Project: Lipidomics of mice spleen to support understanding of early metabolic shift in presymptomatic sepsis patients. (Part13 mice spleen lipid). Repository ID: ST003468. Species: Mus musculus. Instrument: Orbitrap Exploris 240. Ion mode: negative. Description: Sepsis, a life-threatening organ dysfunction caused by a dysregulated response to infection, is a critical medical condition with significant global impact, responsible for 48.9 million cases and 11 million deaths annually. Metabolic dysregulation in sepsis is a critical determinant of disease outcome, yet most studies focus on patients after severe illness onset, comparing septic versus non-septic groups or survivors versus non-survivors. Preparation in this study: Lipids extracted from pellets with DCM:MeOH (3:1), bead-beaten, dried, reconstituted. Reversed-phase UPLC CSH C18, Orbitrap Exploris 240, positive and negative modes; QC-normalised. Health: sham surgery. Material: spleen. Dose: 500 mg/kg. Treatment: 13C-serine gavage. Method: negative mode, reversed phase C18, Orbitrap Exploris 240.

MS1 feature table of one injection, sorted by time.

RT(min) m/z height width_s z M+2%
14.75 1452.261 1.5e5 10 1 82
14.75 263.889 1.3e5 8 - -
14.75 1437.209 1.3e5 22 1 -
14.77 221.842 1.7e5 8 - -
14.77 1499.159 1.3e5 6 - -
14.77 1428.121 1.1e5 10 - -
14.78 713.575 4.8e5 4 1 15
14.78 784.403 3.9e5 4 1 85
14.78 219.845 2.3e5 9 - -
14.78 794.431 2.2e5 4 1 75
14.78 1280.099 1.6e5 10 - -
14.78 781.562 1.5e5 4 1 -
14.78 493.242 1.4e5 8 1 -
14.78 239.949 1.3e5 7 - -
14.78 229.921 1.3e5 9 - -
14.78 785.536 1.2e5 4 1 -
14.78 712.579 1.2e5 4 - -
14.78 788.399 1.2e5 5 1 -
14.79 1278.101 1.9e5 10 - -
14.80 261.892 1.9e5 8 - -
14.80 1173.289 1.6e5 3 1 -
14.80 205.840 1.4e5 9 - -
14.80 502.138 1.3e5 7 - -
14.80 215.868 1.2e5 9 - -
14.81 207.837 1.5e5 9 - -
14.82 1301.245 2.9e5 7 1 -
14.82 1225.226 2.9e5 5 1 75
14.83 1097.200 4.2e5 7 1 108
14.83 1223.226 2.1e5 5 1 -
14.83 1405.197 1.5e5 3 - -
14.83 875.145 1.2e5 8 1 90
14.84 1416.221 9.4e5 3 1 69
14.84 1414.223 4.7e5 3 1 -
14.84 1405.325 4.1e5 3 1 -
14.84 1406.193 3.1e5 3 1 94
14.84 1311.204 2.6e5 11 1 -
14.84 1424.251 2.3e5 3 1 -
14.84 1283.193 1.7e5 12 - -
14.84 1366.206 1.2e5 11 - -
14.86 1085.128 2.4e5 6 - -
14.86 1026.162 1.7e5 9 - -
14.88 1251.216 8.1e5 7 - -
14.88 241.057 1.1e5 4 - -
14.88 240.059 1.1e5 4 - -
14.89 239.060 9.5e5 4 - -
14.89 313.078 8.0e5 4 1 17
14.89 297.047 5.4e5 4 - -
14.89 224.027 5.4e5 4 - -
14.89 225.025 4.1e5 4 - -
14.89 1247.308 1.1e5 4 1 107
14.90 1338.269 6.3e5 16 1 85
14.90 1337.268 4.6e5 17 - -
14.90 1439.193 1.7e5 23 1 -
14.91 684.606 7.4e5 4 1 37
14.91 711.625 4.2e5 4 1 17
14.92 762.622 1.8e5 5 1 -
14.95 1173.290 1.3e5 8 - -
14.96 1301.244 1.6e5 5 1 -
14.96 221.842 1.4e5 9 - -
14.96 1252.240 1.1e5 3 1 40
14.96 461.116 1.1e5 5 1 32
14.97 1099.201 2.7e5 4 1 33
14.97 1097.201 2.4e5 4 1 -
14.97 207.837 1.6e5 9 - -
14.99 261.892 1.8e5 9 - -
14.99 1372.195 1.6e5 3 - -
14.99 1373.182 1.3e5 3 1 -
15.01 205.840 1.5e5 9 - -
15.01 263.889 1.2e5 9 - -
15.01 502.138 1.1e5 9 1 -
15.02 219.845 1.9e5 9 - -
15.02 215.868 1.1e5 9 - -
15.05 1490.244 1.2e5 5 - -
15.06 743.139 3.0e5 9 1 47
15.06 1480.344 1.1e5 5 1 65
15.08 239.060 6.7e5 4 - -
15.08 313.078 4.4e5 4 1 15
15.08 224.027 3.6e5 4 - -
15.08 297.047 3.3e5 4 - -
15.08 225.025 2.9e5 4 - -
15.08 776.433 1.2e5 4 1 -
15.09 1277.301 1.3e5 12 1 -
15.09 1491.240 1.1e5 5 - -
15.15 207.837 1.8e5 8 - -
15.16 1471.960 4.5e5 7 1 -
15.18 1421.949 6.7e5 5 1 39
15.18 1443.931 1.8e5 5 1 57
15.19 205.840 1.7e5 8 - -
15.19 215.868 1.3e5 8 - -
15.20 219.845 2.9e5 8 - -
15.20 261.892 2.3e5 8 - -
15.20 502.138 1.8e5 7 1 63
15.20 263.889 1.5e5 8 - -
15.20 492.109 1.2e5 7 1 100
15.21 221.842 1.7e5 9 - -
15.22 1469.946 7.0e5 5 1 -
15.25 239.060 4.7e5 4 - -
15.25 313.078 2.9e5 4 1 14
15.25 224.027 2.3e5 4 - -
15.25 225.025 2.0e5 4 - -
15.25 297.047 1.7e5 4 - -
15.29 1473.979 5.1e5 5 1 45
15.35 205.840 1.6e5 7 - -
15.41 1423.964 3.4e5 5 1 40
15.42 239.060 3.3e5 4 - -
15.42 313.078 2.1e5 5 1 19
15.42 224.027 1.6e5 4 - -
15.42 297.047 1.2e5 4 1 -
15.42 225.025 1.2e5 4 - -
15.44 1471.962 4.0e5 5 1 -
15.49 1475.995 5.5e5 5 1 49
15.58 223.028 6.3e5 4 - -
15.66 1451.995 5.2e5 5 1 41
15.66 1473.978 1.6e5 5 1 -
15.69 1478.011 3.0e5 5 1 45
15.72 223.028 4.4e5 5 - -
15.87 223.028 2.9e5 5 - -
16.17 299.002 1.3e5 93 - -
16.18 207.837 1.7e5 117 - -
16.18 502.138 1.6e5 298 - -
16.39 493.242 1.3e5 79 - -
16.43 205.840 1.7e5 86 - -
16.67 229.921 1.2e5 159 - -
16.70 261.892 2.2e5 298 - -
16.87 491.359 1.6e5 27 - -
16.89 919.708 1.1e5 11 1 35
19.04 421.226 1.2e5 246 - -
19.07 263.889 1.6e5 293 - -
19.20 339.200 2.4e5 438 - -
19.36 296.890 1.2e5 202 - -
19.74 323.909 1.3e5 209 - -
20.24 240.929 1.1e5 116 - -
20.35 394.891 1.2e5 3 - -
20.36 265.951 2.0e5 229 - -
20.55 537.901 1.5e5 108 - -
20.61 469.913 1.5e5 119 - -
20.63 401.925 1.7e5 147 - -
20.66 227.493 2.5e5 5 - -
20.66 333.938 2.3e5 181 - -
20.73 238.932 3.2e5 211 - -
20.79 308.917 1.2e5 108 - -
20.88 231.932 2.2e5 256 - -
20.89 212.911 1.3e5 62 - -
20.92 299.919 1.4e5 142 - -
20.93 367.906 2.1e5 158 - -
20.95 435.894 1.3e5 112 - -
20.98 306.919 4.1e5 152 - -
20.98 578.869 3.1e5 37 - -
20.98 510.881 3.1e5 91 - -
20.98 374.906 2.4e5 120 - -
20.99 646.856 2.6e5 8 - -
20.99 442.894 2.5e5 109 - -
20.99 782.830 1.9e5 7 - -
20.99 215.868 1.8e5 8 - -
20.99 605.888 1.5e5 72 - -
20.99 673.874 1.4e5 7 - -
20.99 352.912 1.3e5 6 - -
21.00 643.850 2.6e5 5 - -
21.00 575.863 2.1e5 6 - -
21.00 779.824 1.8e5 5 - -
21.00 838.852 1.7e5 5 1 -
21.00 915.798 1.1e5 5 1 -
21.01 249.978 5.3e5 12 1 -
21.01 371.901 4.7e5 8 - -
21.01 439.888 4.3e5 7 - -
21.01 566.903 4.0e5 7 1 27
21.01 507.876 3.1e5 6 - -
21.01 711.838 2.6e5 5 - -
21.01 714.843 2.0e5 8 - -
21.01 847.812 1.5e5 5 - -
21.01 850.816 1.5e5 6 - -
21.01 503.881 1.4e5 21 - -
21.01 488.828 1.3e5 4 - -
21.01 893.807 1.1e5 6 - -
21.02 656.885 7.7e5 7 1 -
21.02 724.872 6.4e5 6 1 -
21.02 792.859 5.2e5 5 1 -
21.02 604.871 5.0e5 6 - -
21.02 672.859 4.4e5 5 - -
21.02 430.928 4.3e5 7 1 12
21.02 498.915 3.9e5 7 1 12
21.02 634.890 3.8e5 7 1 -
21.02 860.847 3.5e5 5 - -
21.02 203.087 3.3e5 7 - -
21.02 808.833 3.1e5 5 - -
21.02 854.828 2.9e5 6 1 -
21.02 876.820 2.8e5 5 1 -
21.02 928.834 2.3e5 5 - -
21.02 770.864 2.2e5 6 1 -
21.02 922.816 2.0e5 5 1 -
21.02 944.808 1.9e5 5 - -
21.02 824.808 1.8e5 4 1 -
21.02 400.909 1.8e5 6 - -
21.02 1012.796 1.3e5 4 - -
21.02 912.788 1.3e5 7 - -
21.02 332.922 1.3e5 8 - -
21.02 906.840 1.2e5 5 - -
21.02 918.805 1.2e5 5 - -
21.02 996.824 1.2e5 5 - -
21.02 688.833 1.2e5 4 - -
